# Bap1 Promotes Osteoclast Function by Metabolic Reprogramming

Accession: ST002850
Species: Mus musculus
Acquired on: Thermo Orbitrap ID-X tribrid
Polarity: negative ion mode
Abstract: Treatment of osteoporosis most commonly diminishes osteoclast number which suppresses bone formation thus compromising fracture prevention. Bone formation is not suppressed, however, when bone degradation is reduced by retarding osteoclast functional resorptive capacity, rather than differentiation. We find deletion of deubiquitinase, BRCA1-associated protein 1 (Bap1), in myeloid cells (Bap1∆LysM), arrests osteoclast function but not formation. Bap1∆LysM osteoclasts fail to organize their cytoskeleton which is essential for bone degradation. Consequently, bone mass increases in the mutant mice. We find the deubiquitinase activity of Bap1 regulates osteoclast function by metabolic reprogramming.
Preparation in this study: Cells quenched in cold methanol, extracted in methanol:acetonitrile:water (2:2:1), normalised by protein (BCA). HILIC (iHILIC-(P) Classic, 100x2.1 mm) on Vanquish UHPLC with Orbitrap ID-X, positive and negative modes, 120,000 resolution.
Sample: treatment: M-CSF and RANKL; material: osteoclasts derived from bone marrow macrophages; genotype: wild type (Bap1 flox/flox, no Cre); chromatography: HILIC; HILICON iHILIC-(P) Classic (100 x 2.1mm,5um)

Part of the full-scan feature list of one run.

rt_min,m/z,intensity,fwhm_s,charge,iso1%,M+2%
0.88,857.512,1.5e5,7,-,-,-
0.88,221.155,1.4e5,7,-,-,-
0.88,195.139,1.4e5,7,-,-,-
0.88,271.228,1.4e5,8,-,-,-
0.88,326.270,1.4e5,8,-,-,-
0.88,339.326,1.2e5,7,-,-,-
0.88,365.342,1.2e5,8,-,-,-
0.88,91.022,1.1e5,8,-,-,-
0.88,747.515,1.1e5,10,-,-,-
0.88,786.530,1.0e5,8,-,-,-
0.88,509.288,9.5e4,8,1,27,-
0.88,309.280,9.5e4,5,-,-,-
0.88,555.273,8.6e4,8,-,-,-
0.88,812.542,8.3e4,7,-,-,-
0.88,70.816,8.2e4,7,-,-,-
0.88,367.358,7.8e4,7,-,-,-
0.88,909.550,7.5e4,7,-,-,-
0.88,70.817,7.2e4,7,-,-,-
0.88,297.280,7.1e4,5,-,-,-
0.88,839.566,7.0e4,8,-,-,-
0.88,235.171,6.9e4,7,-,-,-
0.88,90.010,6.6e4,8,-,-,-
0.88,309.171,6.5e4,7,-,-,-
0.88,249.150,6.2e4,7,-,-,-
0.88,176.046,5.8e4,7,-,-,-
0.88,313.238,5.6e4,8,-,-,-
0.88,132.020,5.3e4,10,-,-,-
0.88,416.760,5.1e4,7,-,-,-
0.88,788.545,5.0e4,7,-,-,-
0.88,557.289,4.9e4,8,-,-,-
0.88,89.024,4.8e4,69,-,-,-
0.90,255.233,4.3e7,7,1,18,1
0.90,227.202,1.9e6,7,1,16,-
0.90,199.170,1.2e6,7,1,11,-
0.90,241.218,1.1e6,7,1,20,-
0.90,257.176,4.1e5,7,-,-,-
0.90,213.186,3.1e5,7,1,19,-
0.90,834.531,2.4e5,10,1,54,-
0.90,283.275,1.6e5,7,-,-,-
0.90,298.239,1.4e5,7,-,-,-
0.90,163.026,1.4e5,5,-,-,-
0.90,254.221,1.2e5,7,-,-,-
0.90,225.186,1.2e5,7,-,-,-
0.90,365.117,1.1e5,7,-,-,-
0.90,239.202,1.1e5,7,-,-,-
0.90,356.255,9.6e4,8,-,-,-
0.90,94.005,8.3e4,10,-,-,-
0.90,146.036,6.1e4,7,-,-,-
0.90,197.155,5.1e4,8,-,-,-
0.90,307.264,5.0e4,7,-,-,-
0.93,157.123,7.4e6,5,1,9,-
0.93,171.139,1.6e6,7,1,10,-
0.93,94.981,8.6e5,17,-,-,-
0.93,185.155,4.2e5,8,-,-,-
0.93,303.138,2.4e5,7,-,-,-
0.93,93.009,2.0e5,7,-,-,-
0.93,249.114,1.8e5,5,-,-,-
0.93,187.007,1.3e5,7,-,-,-
0.93,342.239,1.2e5,7,-,-,-
0.93,173.495,9.1e4,17,-,-,-
0.93,307.112,9.0e4,7,-,-,-
0.93,155.108,8.4e4,7,-,-,-
0.93,201.113,6.8e4,12,-,-,-
0.93,299.201,6.0e4,10,-,-,-
0.93,277.156,5.2e4,7,-,-,-
0.93,241.145,5.1e4,10,-,-,-
0.96,143.108,7.0e5,7,-,-,-
0.96,112.986,3.0e5,10,-,-,-
0.96,321.095,2.2e5,5,-,-,-
0.96,619.289,1.5e5,5,-,-,-
0.96,243.172,1.4e5,7,-,-,-
0.96,787.431,1.0e5,7,-,-,-
0.96,177.092,7.2e4,7,-,-,-
0.96,328.188,6.3e4,7,-,-,-
0.96,185.118,6.0e4,12,-,-,-
0.96,597.305,5.5e4,5,-,-,-
0.99,242.176,6.7e5,8,1,13,-
0.99,314.209,2.2e5,10,1,19,-
0.99,129.092,2.1e5,5,-,-,-
0.99,171.103,1.8e5,12,1,12,-
0.99,129.056,1.2e5,7,-,-,-
0.99,344.219,1.0e5,13,-,-,-
0.99,169.098,9.8e4,7,-,-,-
0.99,300.156,9.5e4,12,-,-,-
0.99,163.076,6.7e4,10,-,-,-
0.99,187.098,6.1e4,15,-,-,-
0.99,142.087,5.7e4,7,-,-,-
0.99,348.192,5.5e4,8,-,-,-
1.02,94.981,7.9e5,5,-,-,-
1.02,330.203,3.6e5,8,1,13,-
1.02,229.156,2.0e5,8,-,-,-
1.02,340.224,1.5e5,8,1,18,-
1.02,388.155,1.3e5,8,1,28,-
1.02,364.187,8.6e4,10,1,16,-
1.02,748.522,7.9e4,22,1,68,-
1.02,722.507,7.3e4,12,1,62,-
1.02,189.113,6.4e4,8,-,-,-
1.02,183.103,5.1e4,10,-,-,-
1.04,255.233,3.1e6,7,1,17,-
1.04,417.214,1.0e6,7,1,19,-
1.04,353.049,9.7e5,5,1,16,-
1.04,286.177,3.4e5,8,1,14,-
1.04,243.135,1.3e5,7,-,-,-
1.04,748.530,1.2e5,7,1,46,-
1.04,157.087,1.1e5,10,-,-,-
1.04,722.514,1.0e5,7,1,43,-
1.04,135.971,6.2e4,5,-,-,-
1.04,326.208,5.9e4,7,-,-,-
1.04,155.083,5.8e4,7,-,-,-
1.04,746.508,5.7e4,8,-,-,-
1.04,764.525,5.5e4,7,-,-,-
1.04,397.245,5.4e4,17,1,29,-
1.04,228.161,5.4e4,7,-,-,-
1.04,334.177,5.2e4,12,-,-,-
1.04,314.172,5.1e4,8,-,-,-
1.07,300.193,2.4e6,8,1,14,-
1.07,371.230,6.3e5,10,1,15,-
1.07,316.188,5.8e5,8,1,14,-
1.07,374.245,4.9e5,7,1,18,-
1.07,389.291,3.2e5,5,1,19,-
1.07,401.240,3.0e5,8,1,16,-
1.07,360.701,2.3e5,8,2,33,-
1.07,205.160,1.8e5,7,1,18,-
1.07,114.936,1.8e5,8,-,-,-
1.07,473.218,1.8e5,7,-,-,-
1.07,130.931,1.4e5,7,-,-,-
1.07,417.322,1.3e5,7,-,-,-
1.07,285.222,1.3e5,7,1,13,-
1.07,440.208,1.2e5,7,-,-,-
1.07,200.013,1.1e5,5,-,-,-
1.07,343.170,1.0e5,5,-,-,-
1.07,673.404,1.0e5,7,-,-,-
1.07,233.155,8.7e4,7,-,-,-
1.07,116.934,8.5e4,8,-,-,-
1.07,427.256,7.9e4,10,-,-,-
1.07,372.275,7.5e4,5,-,-,-
1.07,443.247,7.4e4,7,-,-,-
1.07,132.929,7.3e4,7,-,-,-
1.07,722.408,7.3e4,8,1,42,-
1.07,323.107,7.2e4,7,-,-,-
1.07,454.267,7.2e4,8,1,30,-
1.07,214.145,7.1e4,5,-,-,-
1.07,135.045,6.7e4,10,-,-,-
1.07,525.305,6.6e4,7,-,-,-
1.07,391.198,6.1e4,8,-,-,-
1.07,173.118,6.1e4,17,-,-,-
1.07,235.109,5.9e4,7,-,-,-
1.07,189.034,5.5e4,7,-,-,-
1.07,434.266,5.0e4,5,-,-,-
1.07,375.275,4.9e4,5,-,-,-
1.07,348.159,4.7e4,7,-,-,-
1.10,192.067,3.2e5,8,1,9,-
1.10,387.225,2.2e5,13,1,14,-
1.10,301.166,1.5e5,7,-,-,-
1.10,413.197,1.4e5,7,-,-,-
1.10,115.076,1.2e5,8,-,-,-
1.10,279.124,9.5e4,7,-,-,-
1.10,554.289,8.2e4,8,-,-,-
1.10,552.273,6.4e4,12,1,39,-
1.10,143.071,6.4e4,12,-,-,-
1.13,101.061,3.6e5,8,-,-,-
1.13,158.082,3.2e5,8,-,-,-
1.13,528.274,3.1e5,7,1,27,-
1.13,468.283,2.6e5,10,1,19,-
1.13,357.214,2.6e5,15,1,14,-
1.13,470.262,1.2e5,8,1,17,-
1.13,319.133,1.0e5,7,-,-,-
1.13,842.557,9.7e4,7,1,21,26
1.13,820.567,9.4e4,12,1,50,-
1.13,353.117,8.9e4,7,-,-,-
1.13,330.167,8.8e4,8,-,-,-
1.13,241.120,7.0e4,7,-,-,-
1.13,868.566,6.9e4,7,1,60,-
1.13,792.534,6.7e4,8,1,52,-
1.13,846.581,5.3e4,7,-,-,-
1.13,843.553,5.0e4,7,1,49,-
1.13,417.235,4.9e4,8,-,-,-
1.13,818.557,4.8e4,10,1,45,-
1.15,121.029,8.5e5,10,1,7,-
1.15,153.067,2.0e5,7,-,-,-
1.15,91.030,2.0e5,10,-,-,-
1.15,201.124,1.9e5,8,1,8,-
1.15,178.051,1.4e5,5,1,13,-
1.15,259.130,8.1e4,8,-,-,-
1.15,233.046,6.8e4,7,-,-,-
1.18,272.162,2.1e5,13,1,13,-
1.18,231.135,1.7e5,10,1,9,-
1.18,343.198,1.6e5,13,1,17,-
1.18,209.046,1.2e5,8,-,-,-
1.18,528.310,1.0e5,10,1,24,-
1.18,458.262,8.4e4,12,1,22,-
1.18,117.056,5.8e4,8,-,-,-
1.18,428.252,5.3e4,17,1,21,-
1.21,500.279,1.4e6,7,1,21,2
1.21,221.093,4.1e5,8,1,9,-
1.21,526.294,2.8e5,8,1,27,-
1.21,403.220,2.5e5,8,1,17,-
1.21,524.279,2.3e5,8,1,29,-
1.21,337.090,1.7e5,8,1,11,9
1.21,298.177,1.4e5,8,1,16,-
